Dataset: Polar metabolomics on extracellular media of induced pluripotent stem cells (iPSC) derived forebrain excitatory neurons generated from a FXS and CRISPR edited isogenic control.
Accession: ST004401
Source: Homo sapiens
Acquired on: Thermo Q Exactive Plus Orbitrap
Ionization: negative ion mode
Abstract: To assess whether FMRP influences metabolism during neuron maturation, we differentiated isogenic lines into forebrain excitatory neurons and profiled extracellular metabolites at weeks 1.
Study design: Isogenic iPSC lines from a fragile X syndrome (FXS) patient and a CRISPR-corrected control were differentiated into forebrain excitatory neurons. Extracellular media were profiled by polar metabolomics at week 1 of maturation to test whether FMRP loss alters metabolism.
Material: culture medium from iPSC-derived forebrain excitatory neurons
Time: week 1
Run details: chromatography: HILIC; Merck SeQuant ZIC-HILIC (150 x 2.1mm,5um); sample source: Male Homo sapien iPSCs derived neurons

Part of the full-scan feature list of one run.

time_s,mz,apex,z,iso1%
582,619.068,2.5e5,1,21
582,119.034,5.5e4,-,-
582,413.075,4.9e4,1,9
582,411.036,4.1e4,-,-
582,143.035,3.4e4,-,-
582,220.083,3.0e4,-,-
583,429.034,1.9e5,1,21
583,841.111,1.4e5,-,-
583,129.018,1.3e5,-,-
583,99.007,1.3e5,-,-
583,411.024,8.6e4,1,16
583,111.008,7.1e4,-,-
583,391.050,5.2e4,1,23
583,200.173,4.0e4,-,-
583,151.075,3.7e4,-,-
583,505.212,3.2e4,1,22
583,507.011,3.1e4,1,20
584,514.958,3.2e4,-,-
585,115.002,2.1e5,-,-
585,297.009,2.0e5,-,-
585,132.037,1.4e5,-,-
585,397.068,1.0e5,-,-
585,819.116,8.0e4,-,-
585,330.095,7.4e4,1,12
585,212.949,7.2e4,-,-
585,182.996,6.0e4,-,-
585,219.175,3.1e4,-,-
586,95.013,2.2e5,-,-
586,450.994,9.2e4,-,-
586,637.041,4.9e4,-,-
586,404.123,4.2e4,-,-
586,265.148,3.9e4,-,-
586,102.018,3.1e4,-,-
586,836.096,3.1e4,-,-
588,83.012,8.6e4,-,-
588,191.019,6.8e4,-,-
588,139.006,4.2e4,-,-
588,163.039,4.0e4,-,-
588,149.035,3.0e4,-,-
588,606.094,3.0e4,-,-
588,115.050,3.0e4,-,-
588,296.045,3.5e4,1,14
589,374.987,7.6e4,-,-
589,425.035,5.7e4,-,-
591,188.057,7.8e4,-,-
591,176.046,5.3e4,-,-
591,134.016,5.3e4,-,-
591,140.071,3.7e4,-,-
591,174.041,2.9e4,-,-
592,280.068,1.7e5,1,14
592,138.030,6.8e4,-,-
592,94.003,6.5e4,-,-
592,408.970,4.3e4,1,8
592,98.035,3.3e4,-,-
592,94.040,3.2e4,-,-
594,165.018,1.2e5,-,-
594,154.995,1.1e5,-,-
594,215.017,1.0e5,-,-
594,154.983,5.8e4,-,-
594,104.024,5.6e4,-,-
594,218.068,4.2e4,-,-
594,72.008,4.2e4,-,-
594,381.085,4.1e4,-,-
594,76.003,3.1e4,-,-
594,140.034,3.0e4,-,-
595,312.995,4.2e4,-,-
595,406.903,3.5e4,1,16
597,349.039,3.9e4,1,9
597,125.023,3.8e4,-,-
597,168.975,3.5e4,-,-
597,201.037,3.0e4,-,-
597,370.087,4.2e4,-,-
598,121.028,2.1e5,-,-
598,278.013,1.1e5,1,4
598,199.062,7.2e4,-,-
598,134.071,7.2e4,-,-
598,205.073,6.2e4,-,-
598,182.046,5.2e4,-,-
598,148.062,4.1e4,-,-
598,197.082,3.5e4,-,-
598,119.043,3.4e4,-,-
598,227.105,3.2e4,-,-
598,144.019,3.2e4,-,-
599,96.968,1.5e5,-,-
599,137.046,3.8e4,-,-
601,115.050,3.0e4,-,-
602,158.054,3.0e4,-,-
604,122.966,4.7e4,-,-
604,151.039,4.7e4,-,-
604,126.019,3.3e4,-,-
605,74.992,1.6e5,-,-
605,185.046,4.5e4,-,-
605,107.036,4.3e4,-,-
607,78.958,1.2e5,-,-
607,89.013,8.2e4,-,-
607,150.030,8.2e4,-,-
607,155.035,8.0e4,-,-
607,147.030,6.6e4,-,-
607,203.057,6.4e4,-,-
607,178.061,6.1e4,-,-
607,199.073,5.9e4,-,-
607,170.046,5.7e4,-,-
607,172.051,5.6e4,-,-
607,115.029,4.6e4,-,-
607,165.077,4.4e4,-,-
607,215.093,4.3e4,-,-
607,143.036,4.1e4,-,-
607,190.062,4.0e4,-,-
607,117.045,3.9e4,-,-
607,249.089,3.6e4,-,-
607,216.036,3.3e4,-,-
607,211.097,3.1e4,-,-
607,218.104,3.1e4,-,-
608,162.959,1.3e5,-,-
608,228.932,6.8e4,-,-
608,110.071,4.6e4,-,-
608,213.186,3.2e4,-,-
608,236.124,3.2e4,-,-
608,141.066,3.1e4,-,-
608,104.024,3.1e4,-,-
610,176.043,1.1e5,-,-
613,154.946,1.3e5,-,-
613,187.108,6.0e4,-,-
613,148.961,5.7e4,-,-
613,167.107,3.8e4,-,-
613,77.968,3.8e4,-,-
613,145.061,3.0e4,-,-
614,307.151,1.7e5,-,-
614,251.097,1.5e5,-,-
614,335.158,1.4e5,1,18
614,246.930,4.7e4,-,-
614,262.908,4.2e4,-,-
614,283.104,3.8e4,-,-
615,90.008,2.7e5,-,-
615,98.023,2.0e5,-,-
615,135.030,9.8e4,-,-
615,132.019,6.1e4,-,-
615,93.044,5.3e4,-,-
615,78.966,3.5e4,-,-
617,78.958,1.6e5,-,-
617,228.089,8.9e4,-,-
617,225.089,7.6e4,-,-
617,169.051,7.3e4,-,-
617,158.035,5.7e4,-,-
617,252.100,5.1e4,-,-
617,241.084,5.0e4,-,-
617,107.037,4.9e4,-,-
617,142.040,4.5e4,-,-
617,349.137,3.8e4,1,8
617,172.070,3.7e4,-,-
617,215.093,3.6e4,-,-
617,238.085,3.1e4,-,-
618,203.093,5.6e4,-,-
618,265.093,3.4e4,-,-
620,74.023,1.9e5,-,-
620,74.992,1.7e5,-,-
620,96.976,1.1e5,-,-
620,233.086,1.1e5,-,-
620,243.100,5.2e4,-,-
620,229.084,4.9e4,-,-
620,239.040,4.8e4,-,-
620,176.057,4.6e4,-,-
620,173.957,4.2e4,-,-
620,180.077,3.8e4,-,-
620,244.084,3.8e4,-,-
620,117.045,3.4e4,-,-
620,91.930,3.0e4,-,-
621,180.957,1.0e5,-,-
621,140.965,6.1e4,-,-
623,425.081,9.8e4,1,17
623,158.943,4.3e4,-,-
626,281.151,3.2e4,-,-
626,90.026,3.1e4,-,-
627,74.023,2.0e5,-,-
627,117.019,5.1e4,-,-
627,84.019,3.9e4,-,-
627,112.050,3.3e4,-,-
628,78.958,1.8e5,-,-
628,176.941,4.0e4,-,-
628,224.916,3.6e4,-,-
628,328.879,3.0e4,-,-
630,264.101,9.6e4,-,-
630,220.084,3.9e4,-,-
630,249.089,3.5e4,-,-
631,222.915,5.7e4,-,-
631,220.064,5.0e4,-,-
631,462.115,3.4e4,-,-
631,213.186,3.4e4,-,-
633,229.084,5.4e4,-,-
633,223.073,5.1e4,-,-
633,160.070,3.9e4,-,-
633,117.045,3.7e4,-,-
633,230.068,3.7e4,-,-
633,164.065,3.3e4,-,-
633,215.057,3.1e4,-,-
633,227.068,3.1e4,-,-
634,219.562,1.8e5,-,-
634,187.062,1.8e5,-,-
634,184.062,1.2e5,-,-
634,201.078,1.2e5,-,-
